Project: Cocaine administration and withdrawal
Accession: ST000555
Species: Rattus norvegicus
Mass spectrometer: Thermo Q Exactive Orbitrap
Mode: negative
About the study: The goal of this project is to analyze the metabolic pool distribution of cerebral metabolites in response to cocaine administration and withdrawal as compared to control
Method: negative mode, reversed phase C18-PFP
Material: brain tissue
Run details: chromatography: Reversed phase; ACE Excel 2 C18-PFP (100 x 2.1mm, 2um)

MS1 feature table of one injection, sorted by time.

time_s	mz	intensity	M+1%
196	570.3	5.6e3	41
196	675.1	3.6e4	40
196	359.2	2.0e4	28
196	190.1	7.3e3	-
197	390.3	9.4e3	-
198	263.1	1.1e4	-
198	197.0	9.2e3	-
198	819.2	7.0e3	-
198	989.5	6.5e3	-
198	341.2	6.4e3	-
198	822.4	8.8e3	-
198	914.1	6.7e3	-
198	322.3	5.9e3	-
199	409.3	1.4e4	-
199	333.1	1.0e4	27
199	476.3	1.2e4	37
199	243.2	1.1e4	-
199	407.2	1.1e4	41
199	240.1	5.8e3	-
201	350.1	3.0e4	20
201	304.1	2.9e4	14
201	988.2	1.4e4	68
201	405.3	1.0e4	18
201	279.2	8.9e3	19
201	372.2	7.2e3	-
201	326.2	7.1e3	-
201	493.4	6.8e3	-
201	359.3	6.7e3	-
201	999.2	6.5e3	-
202	314.2	6.3e3	-
203	409.3	1.8e4	-
203	292.2	1.3e4	23
203	190.0	6.7e3	21
203	864.2	5.6e3	-
203	796.6	7.0e3	-
203	215.1	5.9e3	-
204	322.3	9.6e3	-
204	777.2	5.6e3	-
204	488.3	1.0e4	47
204	605.1	9.7e3	49
204	788.2	6.4e3	62
205	335.1	3.3e4	19
206	281.2	1.6e4	23
206	794.3	9.2e3	52
206	513.1	6.6e3	51
206	788.5	6.2e3	-
206	324.2	1.5e4	22
207	381.3	9.8e3	34
208	936.6	2.3e4	71
208	990.1	9.9e3	41
208	979.5	7.8e3	36
208	906.1	6.7e3	-
208	925.3	6.6e3	61
208	953.1	6.5e3	-
208	883.1	6.1e3	60
208	978.5	5.9e3	-
208	850.7	5.7e3	-
208	433.1	1.1e4	-
209	493.3	8.6e3	35
209	350.2	6.9e3	-
209	491.3	5.6e3	-
210	996.2	1.1e4	-
210	956.3	1.1e4	78
210	386.3	8.3e3	-
210	164.2	5.6e3	-
210	802.2	2.1e4	-
210	195.1	8.3e3	-
210	239.0	6.6e3	-
210	870.3	6.5e3	52
211	801.6	3.3e4	22
211	812.6	1.0e4	32
211	467.1	1.0e4	38
212	375.1	1.6e4	-
212	415.2	1.5e4	38
212	207.2	1.5e4	-
212	708.4	8.7e3	48
212	922.5	7.4e3	-
212	437.2	6.0e3	35
212	873.0	5.9e3	49
212	377.2	9.6e3	-
213	344.2	8.0e3	-
214	959.6	1.3e4	46
214	632.4	6.5e3	-
214	375.0	1.3e4	26
214	959.9	1.0e4	59
215	944.3	8.5e3	68
215	372.2	7.3e3	-
216	527.2	1.9e4	36
216	487.3	1.7e4	29
216	473.4	1.6e4	27
216	996.6	8.9e3	-
216	535.0	8.1e3	29
216	844.0	5.7e3	81
216	512.6	2.2e4	-
216	301.2	1.2e4	-
216	489.4	7.5e3	-
216	557.0	6.7e3	-
217	457.2	2.9e4	29
217	265.1	7.2e3	-
217	909.1	6.9e3	80
